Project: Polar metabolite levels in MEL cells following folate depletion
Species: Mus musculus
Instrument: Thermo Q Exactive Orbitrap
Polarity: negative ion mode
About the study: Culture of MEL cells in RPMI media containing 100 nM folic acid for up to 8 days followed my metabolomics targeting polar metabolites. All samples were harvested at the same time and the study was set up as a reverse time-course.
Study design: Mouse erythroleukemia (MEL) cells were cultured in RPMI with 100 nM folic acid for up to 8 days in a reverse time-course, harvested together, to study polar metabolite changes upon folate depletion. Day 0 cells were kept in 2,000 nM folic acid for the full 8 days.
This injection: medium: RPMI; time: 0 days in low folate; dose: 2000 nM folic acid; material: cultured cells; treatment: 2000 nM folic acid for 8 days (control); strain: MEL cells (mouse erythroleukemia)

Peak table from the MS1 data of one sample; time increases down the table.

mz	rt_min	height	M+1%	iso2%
280.105	6.60	5.6e4	-	-
213.187	6.60	4.5e4	-	-
90.031	6.60	4.2e4	-	-
282.253	6.60	3.8e4	-	-
89.022	6.63	3.3e5	-	-
156.002	6.63	1.1e5	-	-
211.009	6.63	7.9e4	-	-
288.987	6.63	6.9e4	-	-
125.900	6.63	5.9e4	-	-
220.083	6.63	5.7e4	-	-
185.082	6.63	4.7e4	-	-
261.007	6.63	4.6e4	-	-
164.029	6.63	4.3e4	-	-
820.576	6.63	3.4e4	-	-
363.022	6.63	3.4e4	-	-
166.015	6.63	3.3e4	-	-
144.067	6.63	3.2e4	-	-
371.976	6.63	3.2e4	-	-
131.026	6.63	2.9e4	-	-
156.944	6.63	2.9e4	-	-
287.008	6.65	9.9e4	-	-
188.021	6.65	4.8e4	-	-
100.041	6.65	4.8e4	-	-
185.155	6.65	3.1e4	-	-
127.052	6.65	2.5e4	-	-
129.025	6.68	1.1e5	-	-
134.047	6.68	5.7e4	-	-
396.350	6.68	3.3e4	-	-
158.127	6.68	2.8e4	-	-
153.031	6.68	2.6e4	-	-
102.028	6.68	2.3e4	-	-
222.099	6.70	2.0e5	-	-
129.014	6.70	9.3e4	-	-
233.019	6.70	4.7e4	-	-
155.072	6.70	3.1e4	-	-
170.083	6.70	2.8e4	-	-
98.967	6.70	2.8e4	-	-
89.048	6.72	5.7e4	-	-
207.013	6.72	5.1e4	-	-
221.025	6.72	4.1e4	-	-
117.056	6.72	3.9e4	-	-
219.015	6.72	3.4e4	-	-
391.053	6.72	2.8e4	-	-
166.997	6.72	2.7e4	-	-
137.967	6.72	2.7e4	-	-
327.058	6.72	2.4e4	-	-
155.023	6.75	3.9e4	-	-
277.182	6.75	3.5e4	-	-
385.094	6.75	3.2e4	-	-
168.013	6.75	3.1e4	-	-
137.004	6.77	6.5e4	-	-
182.989	6.77	5.5e4	-	-
221.082	6.77	4.2e4	-	-
343.029	6.77	2.6e4	-	-
145.051	6.77	2.5e4	-	-
146.025	6.77	2.5e4	-	-
451.012	6.80	4.2e4	-	-
129.015	6.82	7.2e4	-	-
269.213	6.82	3.7e4	-	-
258.922	6.82	3.3e4	-	-
354.961	6.82	3.0e4	-	-
140.966	6.82	2.7e4	-	-
138.056	6.82	2.3e4	-	-
253.881	6.82	2.2e4	-	-
132.982	6.85	2.9e5	-	-
142.021	6.85	6.1e4	-	-
284.269	6.85	5.5e4	-	-
179.015	6.85	5.3e4	-	-
112.041	6.85	3.5e4	-	-
274.021	6.85	3.1e4	-	-
239.130	6.85	2.4e4	-	-
158.970	6.85	2.3e4	-	-
297.244	6.85	2.3e4	-	-
150.043	6.87	2.3e5	-	-
263.016	6.87	7.4e4	-	-
191.011	6.87	4.9e4	-	-
129.030	6.87	2.4e4	-	-
250.146	6.87	2.2e4	-	-
243.063	6.89	9.9e4	-	-
156.999	6.89	5.9e4	-	-
157.051	6.89	3.4e4	-	-
173.082	6.89	2.9e4	-	-
72.970	6.89	2.7e4	-	-
130.040	6.89	2.3e4	-	-
221.067	6.89	2.2e4	-	-
145.087	6.89	2.2e4	-	-
143.035	6.89	2.2e4	-	-
254.030	6.92	7.2e4	-	-
135.046	6.92	3.3e4	-	-
244.966	6.92	3.3e4	-	-
352.214	6.94	3.9e4	-	-
99.045	6.94	2.4e4	-	-
173.026	6.94	2.2e4	-	-
117.005	6.97	2.2e5	-	-
272.027	6.97	7.6e4	-	-
234.984	6.97	5.7e4	-	-
417.573	6.97	3.8e4	-	-
125.036	6.97	2.9e4	-	-
236.106	6.97	2.7e4	-	-
99.007	6.99	3.3e5	-	-
254.005	6.99	5.2e4	-	-
160.016	6.99	4.5e4	-	-
132.868	6.99	3.8e4	-	-
127.040	6.99	2.8e4	-	-
196.986	6.99	2.2e4	-	-
337.004	7.02	3.2e4	-	-
331.000	7.02	2.2e4	-	-
217.004	7.05	4.1e5	-	-
174.993	7.05	3.7e5	-	-
227.093	7.05	4.7e4	-	-
236.993	7.05	3.1e4	-	-
237.077	7.05	2.3e4	-	-
292.032	7.09	4.4e5	-	-
217.084	7.09	3.5e5	14	-
203.024	7.09	1.4e5	-	-
202.026	7.09	9.5e4	-	-
242.967	7.09	4.5e4	-	-
100.004	7.13	4.3e5	-	-
122.086	7.13	4.2e5	-	-
132.982	7.13	3.5e5	-	-
159.015	7.13	3.5e5	-	-
72.993	7.13	3.1e5	-	-
125.900	7.13	1.1e5	-	-
156.991	7.13	1.0e5	-	-
240.970	7.13	8.0e4	-	-
114.981	7.13	6.2e4	-	-
322.115	7.13	6.2e4	-	-
210.039	7.13	5.7e4	-	-
300.018	7.13	4.7e4	-	-
143.047	7.13	3.7e4	-	-
234.976	7.13	3.7e4	-	-
279.063	7.17	3.9e5	-	-
87.009	7.17	3.7e5	-	-
187.073	7.17	3.3e5	-	-
150.018	7.17	2.8e5	-	-
319.079	7.17	2.2e5	-	-
161.046	7.17	2.0e5	-	-
134.050	7.17	1.7e5	-	-
133.051	7.17	1.6e5	-	-
207.052	7.17	1.4e5	-	-
213.013	7.17	1.2e5	-	-
129.033	7.17	8.2e4	-	-
147.947	7.17	7.3e4	-	-
103.040	7.17	7.2e4	-	-
280.044	7.17	6.5e4	-	-
120.039	7.17	6.1e4	-	-
293.035	7.17	5.7e4	-	-
275.998	7.17	4.8e4	-	-
342.045	7.17	4.7e4	-	-
215.093	7.17	3.9e4	-	-
168.015	7.17	3.4e4	-	-
191.108	7.17	2.8e4	-	-
149.046	7.21	5.1e5	-	-
347.038	7.21	3.6e5	-	-
111.020	7.21	3.4e5	-	-
116.036	7.21	3.0e5	-	-
171.067	7.21	1.9e5	-	-
259.130	7.21	1.2e5	-	-
74.025	7.21	1.1e5	-	-
163.062	7.21	1.1e5	-	-
189.041	7.21	1.1e5	-	-
208.029	7.21	9.7e4	-	-
137.036	7.21	9.1e4	-	-
126.020	7.21	9.0e4	-	-
368.031	7.21	7.7e4	-	-
247.047	7.21	7.6e4	-	-
130.051	7.21	6.9e4	-	-
176.003	7.21	6.6e4	-	-
104.036	7.21	6.6e4	-	-
157.051	7.21	6.1e4	-	-
179.057	7.21	3.4e4	-	-
253.032	7.25	4.3e5	-	-
136.041	7.25	2.5e5	-	-
270.102	7.25	1.9e5	-	-
146.966	7.25	1.2e5	-	-
219.015	7.25	1.1e5	-	-
140.987	7.25	1.1e5	-	-
280.070	7.25	1.0e5	-	-
187.025	7.25	9.4e4	-	-
183.987	7.25	7.0e4	-	-
367.054	7.25	6.8e4	-	-
233.079	7.25	6.8e4	-	-
130.932	7.25	4.6e4	-	-
271.043	7.25	4.5e4	-	-
192.040	7.25	3.7e4	-	-
131.072	7.25	3.6e4	-	-
135.046	7.25	3.2e4	-	-
349.054	7.29	4.0e5	-	-
113.036	7.29	2.3e5	-	-
116.983	7.29	1.3e5	-	-
121.082	7.29	9.2e4	-	-
135.945	7.32	4.6e5	-	-
191.011	7.32	9.4e4	-	-
256.992	7.32	8.6e4	-	-
369.009	7.32	5.0e4	-	-
100.041	7.32	4.3e4	-	-
267.234	7.32	3.9e4	-	-
263.041	7.32	3.6e4	-	-
275.022	7.32	3.0e4	-	-
123.902	7.36	3.1e5	-	-
297.154	7.36	1.3e5	-	-
384.062	7.36	1.2e5	-	-
164.058	7.36	1.1e5	-	-
392.049	7.36	9.1e4	-	-
238.095	7.36	8.3e4	-	-
290.100	7.36	7.9e4	-	-
240.111	7.36	6.9e4	-	-
387.020	7.36	6.8e4	-	-
155.047	7.36	6.6e4	-	-
410.565	7.36	6.1e4	-	-
151.002	7.36	6.0e4	-	-
341.074	7.36	4.9e4	-	-
258.922	7.36	4.8e4	-	-
166.997	7.36	4.5e4	-	-
353.037	7.36	4.2e4	-	-
213.078	7.36	4.0e4	-	-
190.950	7.36	3.9e4	-	-
107.934	7.36	3.7e4	-	-
140.072	7.36	3.6e4	-	-
213.187	7.36	3.1e4	-	-
365.056	7.36	2.9e4	-	-
215.093	7.36	2.8e4	-	-
146.025	7.36	2.7e4	-	-
187.098	7.40	3.7e5	-	-
194.992	7.40	3.0e5	-	-
115.004	7.40	2.9e5	-	-
114.052	7.40	1.7e5	-	-
213.002	7.40	1.5e5	-	-
114.936	7.40	1.3e5	-	-
130.999	7.40	9.8e4	-	-
187.062	7.40	8.5e4	-	-
143.072	7.40	7.4e4	-	-
142.051	7.40	7.2e4	-	-
281.016	7.40	6.7e4	-	-
114.023	7.40	6.1e4	-	-
191.107	7.40	6.1e4	-	-
114.096	7.40	5.9e4	-	-
261.006	7.40	5.6e4	-	-
166.958	7.40	5.2e4	-	-
207.013	7.40	5.2e4	-	-
235.122	7.40	5.0e4	-	-
296.027	7.40	4.9e4	-	-
249.150	7.40	4.9e4	-	-
129.068	7.40	4.4e4	-	-
117.056	7.40	4.3e4	-	-
406.045	7.40	4.2e4	-	-
156.067	7.40	4.2e4	-	-
166.044	7.40	4.1e4	-	-
306.077	7.40	4.0e4	-	-
128.980	7.40	3.6e4	-	-
103.999	7.44	2.5e5	-	-
390.050	7.44	2.3e5	-	-
293.998	7.44	1.9e5	-	-
126.905	7.44	1.3e5	-	-
129.024	7.44	1.2e5	-	-
114.062	7.44	7.0e4	-	-
389.054	7.44	6.8e4	-	-
318.933	7.44	6.3e4	-	-
113.996	7.44	6.2e4	-	-
372.027	7.44	6.0e4	-	-
114.088	7.44	5.9e4	-	-
129.059	7.44	4.4e4	-	-
340.205	7.44	4.1e4	-	-
191.090	7.44	4.0e4	-	-
127.015	7.44	3.3e4	-	-
322.051	7.44	3.2e4	-	-
384.052	7.48	4.6e5	27	-
390.038	7.48	3.6e5	-	-
372.972	7.48	2.5e5	-	-
373.023	7.48	2.4e5	-	-
152.981	7.48	2.2e5	-	-
129.015	7.48	1.3e5	-	-
115.053	7.48	8.5e4	-	-
215.013	7.48	6.8e4	-	-
376.120	7.48	6.5e4	-	-
116.935	7.48	6.3e4	-	-
112.041	7.48	6.0e4	-	-
405.030	7.48	5.9e4	-	-
119.067	7.48	5.3e4	-	-
128.972	7.48	4.7e4	-	-
112.004	7.48	4.3e4	-	-
137.105	7.48	2.9e4	-	-
784.157	7.51	3.0e5	32	-
391.573	7.51	2.4e5	44	-
217.017	7.51	1.4e5	-	-
125.901	7.51	1.1e5	-	-
230.079	7.51	1.1e5	-	-
172.047	7.51	7.3e4	-	-
371.976	7.51	6.9e4	-	-
284.268	7.51	6.7e4	-	-
154.036	7.51	5.6e4	-	-
455.099	7.51	5.5e4	-	-
126.020	7.51	3.8e4	-	-
139.938	7.51	3.7e4	-	-
130.932	7.51	3.4e4	-	-
343.029	7.51	3.3e4	-	-
389.018	7.51	3.3e4	-	-
382.064	7.55	1.2e5	-	-
129.025	7.55	1.1e5	-	-
244.047	7.55	5.3e4	-	-
137.987	7.55	5.0e4	-	-
187.109	7.55	4.7e4	-	-
237.078	7.55	4.3e4	-	-
400.075	7.55	4.1e4	-	-
211.098	7.55	3.5e4	-	-
160.026	7.55	3.5e4	-	-
203.093	7.55	3.3e4	-	-
163.113	7.55	3.1e4	-	-
354.962	7.55	2.6e4	-	-
293.014	7.55	2.4e4	-	-
157.051	7.59	8.0e4	-	-
134.046	7.59	5.3e4	-	-
168.051	7.59	4.3e4	-	-
216.016	7.59	4.0e4	-	-
113.025	7.59	3.4e4	-	-
199.098	7.59	3.3e4	-	-
231.013	7.59	2.7e4	-	-
242.221	7.59	2.6e4	-	-
152.981	7.63	2.2e5	-	-
423.060	7.63	5.0e4	-	-
368.031	7.63	3.6e4	-	-
170.083	7.63	3.0e4	-	-
219.035	7.63	2.9e4	-	-
211.035	7.63	2.7e4	-	-
76.970	7.67	4.3e5	-	-
202.049	7.67	3.2e5	-	-
212.076	7.67	2.6e5	-	-
186.087	7.67	2.3e5	-	-
189.091	7.67	2.2e5	-	-
261.062	7.67	1.7e5	-	-
105.936	7.67	8.9e4	-	-
221.155	7.67	4.6e4	-	-
228.206	7.67	4.5e4	-	-
179.057	7.67	4.3e4	-	-
254.221	7.67	4.2e4	-	-
199.062	7.67	4.1e4	-	-
407.064	7.67	4.1e4	-	-
238.128	7.67	3.8e4	-	-
485.205	7.67	3.6e4	-	-
120.067	7.67	3.2e4	-	-
171.030	7.67	3.2e4	-	-
135.945	7.70	4.9e5	-	-
420.146	7.70	2.8e5	21	-
336.328	7.70	1.2e5	29	-
135.046	7.70	7.1e4	-	-
156.944	7.70	6.1e4	-	-
257.968	7.70	5.3e4	-	-
218.023	7.70	4.5e4	-	-
185.083	7.70	4.4e4	-	-
242.042	7.70	4.1e4	-	-
269.213	7.70	3.9e4	-	-
325.167	7.70	3.8e4	-	-
186.078	7.70	3.2e4	-	-
173.046	7.70	2.9e4	-	-
220.047	7.70	2.5e4	-	-
204.088	7.74	3.5e5	-	-
179.036	7.74	3.2e5	11	-
189.077	7.74	1.5e5	-	-
376.067	7.74	4.4e4	-	-
235.027	7.74	3.4e4	-	-
228.051	7.74	3.1e4	-	-
354.085	7.74	2.8e4	-	-
231.088	7.74	2.4e4	-	-
96.978	7.78	2.7e5	-	-
137.941	7.78	2.0e5	-	-
297.047	7.78	8.4e4	-	-
305.033	7.78	7.8e4	-	-
94.978	7.78	5.0e4	-	-
134.047	7.78	4.9e4	-	-
117.005	7.78	4.3e4	-	-
94.978	7.78	4.1e4	-	-
140.036	7.78	3.9e4	-	-
233.155	7.78	3.6e4	-	-
185.119	7.78	3.4e4	-	-
354.962	7.78	2.6e4	-	-
99.020	7.78	2.5e4	-	-
228.010	7.78	2.5e4	-	-
183.103	7.78	2.4e4	-	-
127.052	7.78	2.3e4	-	-
149.046	7.82	2.3e5	-	-
122.968	7.82	2.0e5	-	-
362.104	7.82	7.5e4	-	-
96.985	7.82	7.5e4	-	-
80.965	7.82	7.3e4	-	-
215.093	7.82	4.6e4	-	-
156.067	7.82	4.1e4	-	-
235.122	7.82	3.9e4	-	-
113.992	7.82	3.5e4	-	-
276.933	7.82	3.1e4	-	-
373.973	7.82	3.1e4	-	-
325.042	7.82	2.5e4	-	-
410.060	7.82	2.2e4	-	-
191.029	7.86	7.0e4	-	-
212.990	7.86	4.7e4	-	-
235.171	7.86	4.6e4	-	-
147.036	7.86	4.3e4	-	-
192.973	7.86	3.9e4	-	-
138.988	7.86	3.9e4	-	-
267.234	7.86	3.6e4	-	-
206.047	7.86	3.5e4	-	-
